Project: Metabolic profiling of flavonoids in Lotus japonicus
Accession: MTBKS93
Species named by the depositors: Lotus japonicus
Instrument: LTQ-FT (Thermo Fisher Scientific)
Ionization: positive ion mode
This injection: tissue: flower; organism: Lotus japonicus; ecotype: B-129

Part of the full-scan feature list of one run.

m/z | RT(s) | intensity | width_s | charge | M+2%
540.9494 | 806 | 3.1e4 | 16 | - | -
329.0977 | 807 | 3.4e4 | 8 | 2 | -
341.0473 | 807 | 3.2e4 | 23 | - | -
314.0923 | 808 | 1.4e5 | 8 | - | -
380.0338 | 808 | 1.4e5 | 429 | - | -
392.0292 | 808 | 4.8e4 | 30 | - | -
349.9945 | 808 | 5.4e4 | 27 | 1 | -
540.6149 | 808 | 4.2e4 | 14 | - | -
378.0308 | 808 | 2.3e4 | 15 | - | -
489.0853 | 810 | 4.8e4 | 20 | 1 | -
294.2650 | 811 | 1.1e5 | 6 | 1 | -
316.0564 | 811 | 7.6e4 | 18 | - | -
402.0204 | 811 | 3.1e4 | 27 | - | -
381.0373 | 811 | 2.4e4 | 79 | - | -
271.1890 | 812 | 8.4e4 | 7 | - | -
351.0024 | 812 | 4.3e4 | 27 | - | -
266.2336 | 813 | 8.2e4 | 5 | - | -
387.2255 | 813 | 5.8e4 | 8 | 1 | -
483.0680 | 814 | 1.1e5 | 36 | 1 | -
400.0234 | 814 | 5.7e4 | 30 | - | -
335.0300 | 814 | 2.4e4 | 37 | - | -
330.1197 | 816 | 1.1e5 | 9 | 1 | -
250.2104 | 818 | 3.6e4 | 7 | 1 | -
338.2551 | 820 | 5.1e4 | 8 | - | -
252.2179 | 820 | 4.1e4 | 15 | 1 | -
664.2332 | 820 | 4.1e4 | 16 | 1 | -
669.1889 | 820 | 4.0e4 | 23 | 1 | -
420.1132 | 820 | 3.0e4 | 18 | - | -
362.0876 | 821 | 1.2e5 | 7 | 1 | -
469.3560 | 824 | 1.1e5 | 10 | 1 | -
380.2961 | 825 | 3.6e4 | 5 | - | -
610.2149 | 825 | 2.6e4 | 17 | 1 | 92
329.2812 | 825 | 2.4e4 | 4 | - | -
393.0359 | 826 | 2.4e4 | 9 | - | -
307.1877 | 827 | 2.4e4 | 7 | - | -
294.2288 | 828 | 3.4e4 | 7 | - | -
279.1563 | 828 | 6.5e4 | 11 | 1 | -
529.2268 | 828 | 5.1e4 | 10 | 1 | -
329.2814 | 828 | 3.5e4 | 8 | 1 | -
478.9888 | 828 | 2.9e4 | 21 | 1 | -
522.3818 | 829 | 2.6e4 | 12 | 1 | -
778.3028 | 830 | 1.2e5 | 12 | 1 | 8
492.2101 | 830 | 2.6e4 | 9 | - | -
282.1924 | 830 | 2.6e4 | 10 | - | -
442.2305 | 831 | 1.3e5 | 8 | 1 | -
480.9862 | 831 | 3.8e4 | 21 | - | -
275.1112 | 831 | 3.5e4 | 4 | - | -
382.2089 | 832 | 8.4e4 | 9 | 1 | -
333.1171 | 832 | 3.3e4 | 9 | - | -
275.1112 | 836 | 6.0e4 | 9 | - | -
315.0901 | 836 | 2.7e4 | 4 | - | -
440.6553 | 838 | 2.4e4 | 12 | - | -
440.1536 | 839 | 9.3e4 | 11 | - | -
315.0903 | 839 | 5.1e4 | 5 | 2 | -
252.2180 | 839 | 4.4e4 | 11 | - | -
439.1457 | 841 | 3.3e4 | 8 | 1 | -
250.2104 | 843 | 4.0e4 | 11 | - | -
253.1292 | 843 | 3.3e4 | 9 | - | -
270.1558 | 843 | 3.3e4 | 10 | - | -
388.2348 | 845 | 4.9e4 | 8 | 1 | -
273.0955 | 845 | 3.7e4 | 6 | - | -
430.2820 | 846 | 1.5e5 | 8 | 1 | 3
252.2180 | 846 | 4.9e4 | 11 | - | -
329.1357 | 846 | 3.4e4 | 9 | 1 | -
272.1925 | 846 | 3.2e4 | 21 | - | -
830.2981 | 846 | 1.5e5 | 9 | 1 | 10
270.1559 | 846 | 8.7e4 | 4 | 1 | -
525.2183 | 846 | 4.0e4 | 9 | 1 | 15
476.1788 | 846 | 2.9e4 | 7 | 1 | -
266.2337 | 847 | 1.5e5 | 18 | - | -
253.1292 | 847 | 8.7e4 | 5 | 1 | -
505.2517 | 848 | 1.6e5 | 8 | 1 | -
527.2338 | 848 | 1.2e5 | 8 | 1 | -
579.2066 | 848 | 5.1e4 | 7 | 1 | -
291.0854 | 848 | 2.8e4 | 7 | - | -
828.2826 | 849 | 8.4e4 | 10 | 1 | -
664.2332 | 852 | 5.0e4 | 10 | 1 | -
669.1886 | 852 | 4.3e4 | 12 | 1 | -
629.1958 | 852 | 2.9e4 | 11 | 1 | -
250.2104 | 854 | 4.1e4 | 23 | - | -
287.1631 | 854 | 2.8e4 | 32 | - | -
252.2179 | 855 | 5.2e4 | 8 | - | -
672.2075 | 855 | 2.4e4 | 15 | - | -
666.2487 | 857 | 8.9e4 | 14 | 1 | -
671.2042 | 858 | 9.1e4 | 16 | - | -
272.1924 | 858 | 3.3e4 | 11 | - | -
916.3192 | 865 | 1.5e5 | 12 | - | -
269.1019 | 866 | 8.6e4 | 5 | - | -
914.3027 | 866 | 8.3e4 | 8 | 1 | -
443.1899 | 867 | 1.2e5 | 8 | 1 | -
474.2573 | 867 | 7.0e4 | 8 | - | -
518.2113 | 867 | 2.9e4 | 12 | - | -
415.1586 | 869 | 4.4e4 | 9 | - | -
270.1092 | 870 | 3.6e4 | 9 | - | -
917.3226 | 871 | 5.1e4 | 12 | 1 | -
334.2965 | 872 | 2.7e4 | 7 | - | -
471.1851 | 873 | 4.1e4 | 14 | - | -
671.2039 | 875 | 1.0e5 | 8 | 1 | -
666.2484 | 875 | 1.0e5 | 8 | 1 | -
250.2103 | 877 | 4.1e4 | 13 | 1 | -
